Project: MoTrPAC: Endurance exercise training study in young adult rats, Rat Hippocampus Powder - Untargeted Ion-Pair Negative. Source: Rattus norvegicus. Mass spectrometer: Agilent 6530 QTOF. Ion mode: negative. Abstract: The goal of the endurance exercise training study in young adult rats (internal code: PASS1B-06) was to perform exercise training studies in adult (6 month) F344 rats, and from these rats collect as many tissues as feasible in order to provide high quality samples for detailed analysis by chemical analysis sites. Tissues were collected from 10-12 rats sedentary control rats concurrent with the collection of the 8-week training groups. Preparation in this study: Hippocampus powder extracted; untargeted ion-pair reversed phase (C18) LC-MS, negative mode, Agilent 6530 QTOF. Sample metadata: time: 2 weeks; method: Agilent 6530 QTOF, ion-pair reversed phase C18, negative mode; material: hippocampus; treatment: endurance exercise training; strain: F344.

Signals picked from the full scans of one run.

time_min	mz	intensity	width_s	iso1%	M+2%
15.47	677.454	3.7e3	5	50	-
15.47	491.239	3.0e3	6	-	-
15.47	655.472	2.2e3	5	-	-
15.47	821.436	2.1e3	4	-	-
15.47	497.190	1.7e3	6	-	-
15.47	667.360	1.4e3	15	-	-
15.47	457.400	1.2e3	5	-	-
15.47	835.296	1.2e3	7	-	-
15.47	774.564	1.0e3	7	-	-
15.49	681.373	2.5e3	9	38	-
15.49	678.398	1.4e3	19	-	-
15.49	984.151	1.3e3	7	-	-
15.49	576.217	1.2e3	5	-	-
15.49	603.436	1.0e3	4	-	-
15.49	982.020	1.0e3	22	-	-
15.50	253.218	3.5e3	8	-	-
15.50	681.322	2.7e3	6	-	-
15.50	338.196	1.8e3	7	-	-
15.50	939.231	1.6e3	6	-	-
15.50	1120.669	1.2e3	5	-	-
15.52	769.276	4.2e3	6	-	-
15.52	854.252	2.7e3	6	-	-
15.52	725.323	1.9e3	6	-	-
15.52	608.322	1.8e3	5	-	-
15.52	1109.184	1.5e3	6	-	-
15.52	707.390	1.3e3	12	67	-
15.52	963.522	1.1e3	20	-	-
15.54	653.455	4.2e3	4	45	-
15.54	521.261	4.1e3	7	31	-
15.54	606.237	3.3e3	6	-	-
15.54	691.215	2.7e3	6	-	-
15.54	861.170	2.4e3	7	-	-
15.54	776.192	2.3e3	6	-	-
15.54	579.440	2.0e3	4	-	-
15.54	518.285	1.6e3	7	-	-
15.54	537.319	1.5e3	5	-	-
15.54	1024.206	1.3e3	8	-	-
15.54	1031.127	1.3e3	6	-	-
15.54	387.026	1.2e3	9	-	-
15.54	483.298	1.1e3	7	-	-
15.54	630.302	1.1e3	6	-	-
15.55	637.195	2.0e3	8	-	-
15.55	762.502	1.9e3	6	-	-
15.55	909.556	1.7e3	7	53	-
15.55	946.147	1.5e3	7	-	-
15.55	925.538	1.4e3	8	50	-
15.57	552.217	4.9e3	8	33	-
15.57	799.409	4.5e3	5	37	-
15.57	796.435	4.1e3	5	55	20
15.57	558.166	3.7e3	6	23	-
15.57	558.260	3.2e3	6	-	-
15.57	1040.655	3.0e3	5	55	-
15.57	634.219	2.5e3	7	-	-
15.57	881.413	1.5e3	6	-	-
15.57	793.462	1.5e3	5	52	-
15.57	643.235	1.3e3	4	-	-
15.57	726.388	1.3e3	6	-	-
15.57	556.348	1.1e3	12	-	-
15.57	884.389	1.1e3	5	-	-
15.59	555.192	4.2e3	7	36	-
15.59	549.242	4.0e3	8	-	-
15.59	801.215	1.9e3	5	-	-
15.59	487.141	1.7e3	8	-	-
15.59	782.568	1.7e3	4	-	-
15.59	736.408	1.6e3	7	-	-
15.59	726.395	1.5e3	11	-	-
15.59	1037.679	1.5e3	5	-	-
15.59	886.193	1.4e3	6	-	-
15.59	640.168	1.4e3	7	-	-
15.59	1116.104	1.3e3	7	-	-
15.59	1056.151	1.2e3	5	-	-
15.59	725.145	1.2e3	5	-	-
15.59	971.169	1.1e3	5	-	-
15.60	485.143	4.5e3	8	-	-
15.60	609.277	3.6e3	8	45	-
15.60	716.242	2.2e3	11	-	-
15.60	643.146	1.7e3	4	-	-
15.60	541.326	1.7e3	10	-	-
15.60	971.865	1.3e3	9	98	57
15.60	945.508	1.1e3	38	-	-
15.60	930.504	1.0e3	31	-	-
15.60	542.323	1.0e3	11	-	-
15.62	390.267	3.0e3	5	-	-
15.62	390.312	1.6e3	18	-	-
15.62	557.394	1.5e3	4	-	-
15.62	520.312	1.4e3	6	-	-
15.62	882.617	1.2e3	22	-	-
15.62	812.583	1.2e3	9	-	-
15.62	698.391	1.1e3	12	-	-
15.62	955.513	1.0e3	4	-	-
15.64	601.418	4.1e3	5	33	-
15.64	511.304	3.2e3	7	42	-
15.64	629.281	2.8e3	9	-	-
15.64	973.167	2.7e3	8	-	-
15.64	1117.546	1.8e3	8	59	-
15.64	905.515	1.4e3	32	77	-
15.64	957.631	1.4e3	7	-	-
15.64	921.515	1.1e3	24	-	-
15.64	650.367	1.1e3	14	-	-
15.65	925.605	3.3e3	6	70	-
15.65	1032.566	2.6e3	6	44	-
15.65	605.453	2.6e3	4	55	-
15.65	947.587	2.3e3	6	60	-
15.65	714.256	1.3e3	8	-	-
15.67	571.336	3.3e3	8	-	-
15.67	568.356	3.2e3	10	33	-
15.67	361.236	2.0e3	7	-	-
15.67	471.262	1.8e3	19	-	-
15.67	241.217	1.2e3	16	-	-
15.67	708.307	1.1e3	7	-	-
15.67	609.349	1.1e3	10	-	-
15.69	564.366	2.8e3	8	47	-
15.69	364.211	2.3e3	7	-	-
15.69	572.333	2.2e3	8	-	-
15.69	626.309	1.6e3	11	-	-
15.69	939.525	1.5e3	29	-	-
15.69	711.282	1.5e3	8	-	-
15.69	438.299	1.1e3	9	-	-
15.69	981.524	1.0e3	12	-	-
15.70	634.338	3.4e3	8	36	-
15.70	923.524	1.7e3	17	-	-
15.70	998.162	1.2e3	4	-	-
15.70	739.416	1.0e3	8	-	-
15.72	567.341	3.5e3	8	-	-
15.72	728.593	1.5e3	36	-	-
15.72	727.639	1.3e3	14	-	-
15.74	912.488	1.2e3	14	-	-
15.75	627.433	1.5e3	6	-	-
15.75	947.519	1.1e3	35	-	-
15.77	805.440	3.8e3	5	47	29
15.77	540.365	2.5e3	9	-	-
15.77	410.161	1.7e3	19	-	-
15.77	798.275	1.2e3	9	-	-
15.77	826.480	1.1e3	31	65	-
15.77	868.500	1.0e3	30	-	-
15.77	628.321	1.0e3	8	-	-
15.79	543.342	4.6e3	9	-	-
15.79	952.401	2.2e3	8	64	-
15.79	671.336	1.7e3	7	28	-
15.79	664.385	1.3e3	12	-	-
15.79	651.078	1.2e3	9	-	-
15.79	491.324	1.1e3	32	-	-
15.80	755.307	3.4e3	8	-	-
15.80	415.308	3.1e3	7	-	-
15.80	1095.217	1.8e3	8	-	-
15.82	925.261	2.8e3	8	-	-
15.82	465.321	2.7e3	6	-	-
15.84	329.248	3.4e3	7	24	-
15.85	569.358	3.9e3	11	40	-
15.85	1032.368	2.2e3	9	63	-
15.85	771.444	1.1e3	14	-	-
15.87	596.356	2.7e3	10	46	-
15.87	566.381	2.4e3	7	33	-
15.87	316.922	2.2e3	14	-	-
15.87	495.301	1.5e3	60	-	-
15.87	1054.346	1.1e3	8	80	-
15.89	913.770	1.2e3	9	-	-
15.90	877.498	2.4e3	7	67	-
15.90	701.400	2.3e3	9	51	-
15.90	610.372	1.9e3	13	-	-
15.90	712.440	1.6e3	12	69	-
15.90	908.532	1.2e3	19	-	-
15.90	914.504	1.2e3	40	-	-
15.90	800.394	1.2e3	7	-	-
15.92	715.416	3.2e3	10	68	-
15.92	305.249	2.4e3	6	-	-
15.92	898.508	1.5e3	14	-	-
15.92	698.424	1.4e3	11	-	-
15.92	574.332	1.3e3	12	-	-
15.94	552.351	2.6e3	7	-	-
15.94	283.265	1.4e3	15	-	-
15.94	680.415	1.0e3	8	-	-
15.94	829.264	1.0e3	11	-	-
15.95	562.314	4.8e3	7	38	-
15.95	990.176	4.6e3	5	36	11
15.95	1075.152	3.3e3	7	34	-
15.95	1160.131	2.9e3	7	40	-
15.95	562.357	2.4e3	10	57	-
15.95	647.291	1.9e3	6	-	-
15.95	543.305	1.2e3	6	-	-
15.95	983.601	1.1e3	9	-	-
15.97	437.268	1.3e3	10	-	-
15.99	1003.674	4.1e3	6	54	21
15.99	1173.625	1.6e3	6	81	-
15.99	789.444	1.4e3	6	59	-
15.99	499.363	1.1e3	10	-	-
15.99	835.548	1.0e3	6	-	-
16.00	749.359	2.5e3	6	-	-
16.00	1088.653	2.1e3	6	51	-
16.00	752.332	2.0e3	11	61	-
16.00	842.289	1.8e3	11	-	-
16.00	508.341	1.6e3	7	51	-
16.00	834.527	1.4e3	5	-	-
16.00	553.358	1.1e3	9	-	-
16.02	1193.692	4.2e3	6	57	33
16.02	746.385	1.8e3	10	-	-
16.02	834.335	1.5e3	6	-	-
16.02	1105.737	1.1e3	5	-	-
16.02	930.564	1.1e3	27	-	-
16.04	506.326	2.6e3	7	-	-
16.04	948.553	1.6e3	8	-	-
16.04	568.361	1.4e3	10	-	-
16.04	949.537	1.3e3	8	-	-
16.04	1051.518	1.2e3	14	-	-
16.05	615.458	4.6e3	6	-	-
16.05	860.600	3.4e3	6	52	-
16.05	504.217	3.3e3	9	26	-
16.05	618.433	3.1e3	6	46	-
16.05	863.574	3.0e3	6	67	-
16.05	501.243	2.8e3	8	36	-
16.05	437.144	2.5e3	8	-	-
16.05	811.676	2.1e3	4	49	-
16.05	945.574	1.5e3	7	65	-
16.05	589.193	1.5e3	8	-	-
16.05	837.311	1.4e3	12	-	-
16.05	924.869	1.3e3	8	51	-
16.05	923.867	1.2e3	8	-	-
16.05	439.142	1.1e3	5	-	-
16.07	507.192	2.6e3	7	-	-
16.07	586.219	2.2e3	8	-	-
16.07	510.166	1.7e3	7	-	-
16.07	586.531	1.6e3	6	61	-
16.07	583.246	1.5e3	8	-	-
16.07	630.386	1.2e3	4	-	-
16.09	425.188	3.7e3	9	-	-
16.09	866.302	1.3e3	11	-	-
16.09	700.435	1.2e3	6	-	-
16.09	1182.196	1.1e3	13	-	-
16.10	608.394	4.2e3	9	34	17
16.12	696.346	1.8e3	9	-	-
16.14	545.283	1.1e3	55	-	-
16.14	528.474	1.1e3	21	-	-
16.15	537.488	3.9e3	7	45	-
16.15	612.371	2.2e3	10	-	-
16.15	868.064	1.8e3	26	-	-
16.15	790.587	1.4e3	29	-	-
16.15	932.531	1.3e3	24	-	-
16.15	781.324	1.2e3	9	-	-
16.15	951.278	1.0e3	16	-	-
16.17	804.615	3.6e3	8	65	-
16.17	732.451	1.2e3	13	-	-
16.19	451.204	4.0e3	7	26	-
16.19	635.502	3.6e3	6	53	-
16.19	416.242	3.3e3	7	-	-
16.19	670.462	3.0e3	7	48	-
16.19	413.269	3.0e3	7	27	-
16.19	527.257	2.0e3	7	32	-
16.19	533.207	1.7e3	8	52	-
16.19	641.473	1.2e3	7	52	-
16.19	618.186	1.1e3	7	-	-
16.20	907.531	2.8e3	11	49	29
16.20	667.488	2.4e3	6	57	-
16.20	530.233	2.4e3	9	26	-
16.20	611.545	1.8e3	9	-	-
16.20	669.457	1.7e3	7	-	-
16.20	463.161	1.6e3	7	-	-
16.20	889.725	1.5e3	5	-	-
16.20	615.210	1.2e3	7	-	-
16.20	536.183	1.1e3	9	-	-
16.22	612.239	1.2e3	6	-	-
16.25	481.124	1.1e3	83	-	-
16.25	1082.719	1.1e3	61	-	-
16.27	719.247	4.2e3	8	22	-
16.27	889.204	3.1e3	7	-	-
16.29	634.271	4.4e3	9	36	-
16.29	804.225	3.5e3	7	30	-
16.29	974.180	3.2e3	7	23	-
16.29	1059.157	2.4e3	7	33	-
16.29	1144.135	1.5e3	10	53	-
16.30	546.315	2.8e3	9	28	-
16.32	934.538	1.1e3	12	-	-
16.34	807.616	1.1e3	16	-	-
16.35	492.321	2.0e3	10	52	-
16.35	882.513	1.2e3	38	-	-
16.35	736.056	1.0e3	12	-	-
16.35	898.513	1.0e3	22	-	-
16.37	444.316	2.3e3	7	-	-
16.37	1038.019	2.1e3	52	-	-
16.37	1122.996	2.0e3	46	-	-
16.37	569.356	1.7e3	14	-	-
16.37	490.331	1.2e3	9	-	-
16.37	915.531	1.2e3	25	-	-
16.37	269.249	1.1e3	9	-	-
16.39	929.112	1.4e3	52	-	-
16.40	1049.011	1.6e3	8	117	-
16.40	890.528	1.5e3	15	-	-
16.42	443.248	1.6e3	7	-	-
16.42	467.287	1.6e3	10	-	-
16.42	402.297	1.5e3	38	-	-
16.42	580.116	1.2e3	13	-	-
16.42	495.139	1.2e3	57	-	-
16.43	1124.001	1.1e3	7	-	-
16.45	307.264	1.7e3	8	-	-
16.45	931.530	1.4e3	45	-	-
16.45	854.513	1.2e3	23	-	-
16.45	130.944	1.2e3	34	-	-
16.45	63.993	1.2e3	18	-	-
16.47	401.899	3.5e3	85	-	-
16.47	886.568	1.6e3	37	-	-
16.47	913.578	1.3e3	8	-	-
16.47	1039.231	1.2e3	27	-	-
16.48	889.522	2.5e3	10	-	-
16.48	826.491	1.4e3	29	-	-
16.50	862.506	1.8e3	8	44	-
16.50	328.198	1.3e3	18	-	-
16.52	1083.024	3.6e3	10	118	-
16.52	810.489	1.7e3	8	-	-
16.52	269.248	1.7e3	7	-	-
16.53	1115.502	2.7e3	11	198	-
16.53	1094.013	1.3e3	13	172	-
16.53	881.507	1.2e3	29	-	-
16.53	1136.501	1.0e3	15	-	-
16.55	1157.988	2.2e3	7	82	-
16.55	793.582	2.2e3	12	-	-
16.55	937.579	1.1e3	9	-	-
16.55	399.323	1.1e3	10	-	-
16.57	805.981	1.8e3	6	-	-
16.58	1137.005	1.5e3	11	-	-
16.58	748.485	1.2e3	10	62	-
16.58	527.311	1.2e3	7	-	-
16.60	459.326	1.4e3	8	-	-
16.60	852.507	1.3e3	47	-	-
16.60	870.563	1.2e3	24	-	-
16.62	486.876	3.8e3	84	-	-
16.62	465.315	1.5e3	6	-	-
16.62	566.100	1.2e3	23	-	-
16.62	576.376	1.1e3	16	-	-
16.63	572.311	1.4e3	10	50	-
16.63	562.927	1.2e3	8	-	-
16.63	1077.144	1.1e3	24	-	-
16.63	141.017	1.0e3	25	-	-
16.63	826.018	1.0e3	36	-	-
16.65	869.582	1.6e3	9	-	-
16.65	633.042	1.2e3	23	-	-
16.65	651.079	1.1e3	55	-	-
16.67	1124.208	1.3e3	48	-	-
16.67	1168.700	1.2e3	27	-	-
16.67	571.372	1.1e3	13	-	-
16.67	828.502	1.1e3	51	-	-
16.68	836.508	1.4e3	28	-	-
16.68	847.578	1.2e3	12	-	-
16.72	904.552	1.7e3	12	61	-
16.72	835.512	1.6e3	8	-	-
16.72	963.492	1.2e3	13	-	-
16.73	879.517	1.1e3	13	-	-
16.73	651.409	1.1e3	11	-	-
16.75	417.322	3.5e3	8	18	-
16.75	544.281	2.9e3	42	46	-
16.75	908.538	1.4e3	22	-	-
16.75	1048.469	1.3e3	13	-	-
16.75	889.529	1.1e3	8	-	-
16.75	935.557	1.1e3	17	-	-
16.77	891.534	1.8e3	21	62	-
16.77	766.562	1.7e3	38	-	-
16.77	848.581	1.1e3	18	-	-
16.78	962.538	1.2e3	24	-	-
16.78	733.548	1.1e3	13	67	-
16.80	458.331	1.4e3	9	-	-
16.80	848.525	1.1e3	16	-	-
16.80	867.591	1.0e3	10	-	-
16.82	847.564	1.6e3	7	-	-
16.82	891.540	1.5e3	10	-	-
16.83	762.581	2.2e3	25	-	-
16.83	880.516	1.6e3	37	-	-
16.85	1083.525	2.3e3	10	27	-
16.85	666.470	1.1e3	13	-	-
16.87	820.557	2.4e3	43	-	-
16.87	850.536	1.8e3	33	-	-
16.87	1094.018	1.1e3	7	117	-
16.88	1130.482	1.8e3	59	-	-
16.88	494.328	1.5e3	23	-	-
16.88	491.324	1.2e3	35	-	-
16.88	923.863	1.1e3	15	65	-
16.88	917.546	1.1e3	29	82	-
16.90	1083.027	2.4e3	10	-	-
16.90	933.545	1.7e3	18	-	-
16.90	879.519	1.6e3	16	-	-
16.90	763.592	1.1e3	20	-	-
16.90	598.969	1.1e3	39	-	-
16.90	962.548	1.0e3	8	-	-
16.92	484.277	1.7e3	11	-	-
16.92	613.384	1.7e3	8	-	-
16.92	1060.501	1.4e3	8	-	-
16.92	392.975	1.2e3	13	-	-
16.92	570.328	1.2e3	13	-	-
16.92	830.520	1.1e3	16	-	-
16.92	929.542	1.1e3	31	-	-
16.93	903.467	1.7e3	12	122	-
16.93	820.630	1.4e3	16	-	-
16.93	915.533	1.2e3	18	-	-
16.93	1039.019	1.2e3	11	89	-
16.93	680.974	1.1e3	13	-	-
16.95	819.553	3.9e3	29	-	-
16.95	762.539	3.2e3	35	-	-
16.95	819.587	2.9e3	8	-	-
16.95	1045.504	2.7e3	34	-	-
16.95	842.583	1.6e3	13	-	-
16.97	873.572	1.3e3	40	81	-
16.98	805.567	1.5e3	15	-	-
16.98	561.487	1.1e3	10	-	-
